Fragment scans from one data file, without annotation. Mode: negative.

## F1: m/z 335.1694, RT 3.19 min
335.169(1000)

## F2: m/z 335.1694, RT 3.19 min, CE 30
173.115(378); 183.027(619); 335.168(1000)

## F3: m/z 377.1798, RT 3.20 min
377.180(1000)

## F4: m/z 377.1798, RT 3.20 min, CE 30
72.334(416); 96.860(1000)

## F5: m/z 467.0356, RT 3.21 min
467.036(1000)

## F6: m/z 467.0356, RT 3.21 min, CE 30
72.206(664); 96.859(1000)

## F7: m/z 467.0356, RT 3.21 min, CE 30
72.265(788); 96.858(1000)

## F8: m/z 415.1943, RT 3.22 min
415.195(1000)

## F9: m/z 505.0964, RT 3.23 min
505.097(1000)

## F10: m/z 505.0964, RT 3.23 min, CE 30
300.025(775); 505.099(1000)

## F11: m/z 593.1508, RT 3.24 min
593.151(1000)

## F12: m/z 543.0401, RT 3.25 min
543.040(1000)

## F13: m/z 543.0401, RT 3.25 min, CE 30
96.861(1000); 169.010(426)

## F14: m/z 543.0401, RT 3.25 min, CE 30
72.426(554); 96.856(572); 96.863(1000)

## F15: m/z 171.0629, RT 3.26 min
171.063(1000)

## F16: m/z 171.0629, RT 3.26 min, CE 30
96.861(104); 104.993(47); 127.073(1000); 171.063(138)

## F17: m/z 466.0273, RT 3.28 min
327.107(312); 328.110(45); 466.027(1000)

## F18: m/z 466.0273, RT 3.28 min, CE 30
72.181(873); 96.862(1000); 466.023(911)

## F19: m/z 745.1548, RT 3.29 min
456.078(322); 457.082(31); 745.156(1000)

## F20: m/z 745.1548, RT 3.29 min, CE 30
72.264(1000); 96.863(967)

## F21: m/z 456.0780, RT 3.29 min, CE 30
96.861(929); 301.033(1000)

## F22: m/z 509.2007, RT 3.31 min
431.063(43); 432.066(12); 509.201(1000)

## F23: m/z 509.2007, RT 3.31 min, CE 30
96.856(431); 96.863(997); 149.058(300); 179.068(1000); 313.127(375); 367.142(265)

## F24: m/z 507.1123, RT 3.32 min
507.113(1000)

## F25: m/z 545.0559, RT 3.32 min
545.057(1000)

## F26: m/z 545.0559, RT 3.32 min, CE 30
96.859(1000); 169.011(688); 469.048(863)

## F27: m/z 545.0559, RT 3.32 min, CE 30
169.011(952); 469.049(1000)

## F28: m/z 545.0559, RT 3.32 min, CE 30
72.445(439); 96.860(1000)

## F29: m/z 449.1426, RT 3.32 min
449.143(1000)

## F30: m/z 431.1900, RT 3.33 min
431.190(1000)

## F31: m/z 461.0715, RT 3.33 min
461.072(1000)

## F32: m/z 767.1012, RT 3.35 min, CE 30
72.258(934); 96.856(987); 96.863(1000)

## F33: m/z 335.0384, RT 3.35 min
335.039(1000)

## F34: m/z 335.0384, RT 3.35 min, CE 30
96.861(329); 183.027(1000)

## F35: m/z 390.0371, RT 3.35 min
390.038(1000)

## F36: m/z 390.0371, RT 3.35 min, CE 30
72.367(448); 96.862(975); 169.011(386); 301.033(1000)

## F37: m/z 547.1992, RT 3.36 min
547.200(1000)

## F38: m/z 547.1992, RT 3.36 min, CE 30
96.857(362); 96.863(435); 135.027(1000); 547.199(362)

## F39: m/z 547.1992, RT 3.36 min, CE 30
72.424(688); 96.859(1000)

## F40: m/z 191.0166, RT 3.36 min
191.016(1000)

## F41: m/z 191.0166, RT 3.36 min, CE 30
85.027(199); 87.006(283); 87.923(91); 96.856(56); 96.863(112); 102.946(1000); 111.006(861); 146.895(57); 146.936(216); 162.891(72); 170.984(72); 191.017(73)

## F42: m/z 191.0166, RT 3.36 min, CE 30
85.027(197); 87.006(306); 87.923(110); 102.946(888); 111.006(1000); 146.895(76); 146.935(209); 191.018(74)

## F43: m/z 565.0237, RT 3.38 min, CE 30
72.527(312); 96.857(349); 116.925(1000)

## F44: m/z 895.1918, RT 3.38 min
895.193(1000)

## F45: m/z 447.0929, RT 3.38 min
445.077(7); 447.093(1000)

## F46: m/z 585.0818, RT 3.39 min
585.082(1000)

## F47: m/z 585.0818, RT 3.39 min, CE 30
301.030(1000)

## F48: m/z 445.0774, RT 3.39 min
445.077(1000)

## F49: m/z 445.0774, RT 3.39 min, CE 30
96.857(1000); 96.864(952); 270.015(698); 445.074(907)

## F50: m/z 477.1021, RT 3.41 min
477.102(1000)

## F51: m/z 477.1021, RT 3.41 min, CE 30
477.100(1000)

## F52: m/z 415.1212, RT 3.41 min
415.122(1000)

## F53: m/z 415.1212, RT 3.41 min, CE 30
96.859(848); 415.121(1000)

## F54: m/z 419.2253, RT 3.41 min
419.227(1000)

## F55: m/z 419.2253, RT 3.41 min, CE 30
72.375(689); 96.863(1000)

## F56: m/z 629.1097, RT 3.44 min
314.051(90); 521.200(79); 522.203(19); 612.081(12); 613.082(1000); 614.082(249); 615.086(66); 629.111(319)

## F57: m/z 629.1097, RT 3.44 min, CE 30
72.304(655); 96.860(1000); 315.049(431)

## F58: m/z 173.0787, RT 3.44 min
173.079(1000)

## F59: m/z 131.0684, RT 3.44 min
131.068(1000)

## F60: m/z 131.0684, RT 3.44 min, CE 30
72.471(609); 85.063(903); 96.861(1000); 131.068(406)

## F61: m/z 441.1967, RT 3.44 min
441.196(1000)

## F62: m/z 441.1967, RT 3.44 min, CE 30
395.192(1000)

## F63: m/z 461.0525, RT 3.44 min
314.051(193); 315.053(19); 461.053(1000)

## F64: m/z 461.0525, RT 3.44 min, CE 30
72.546(561); 96.860(1000)

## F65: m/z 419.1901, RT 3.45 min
415.196(36); 419.191(1000)

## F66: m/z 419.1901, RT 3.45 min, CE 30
72.268(574); 96.859(1000)

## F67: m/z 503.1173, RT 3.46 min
415.195(347); 416.198(66); 419.189(82); 420.193(17); 466.028(23); 467.036(1000); 468.038(117); 503.118(163)

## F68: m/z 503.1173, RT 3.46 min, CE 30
72.638(657); 96.857(1000)

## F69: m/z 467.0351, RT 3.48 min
375.052(161); 376.057(19); 377.048(6); 385.127(161); 386.130(36); 415.195(347); 416.198(66); 417.197(10); 419.189(82); 420.193(17); 467.036(1000)

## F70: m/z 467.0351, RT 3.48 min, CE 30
96.861(582); 125.021(626); 169.011(609); 467.032(1000)

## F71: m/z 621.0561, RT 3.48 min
620.049(94); 621.055(1000)

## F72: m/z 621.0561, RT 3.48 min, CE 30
469.048(1000)

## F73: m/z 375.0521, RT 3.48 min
375.052(1000)

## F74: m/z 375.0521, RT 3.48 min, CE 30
72.189(316); 72.194(345); 96.859(1000); 285.038(446)
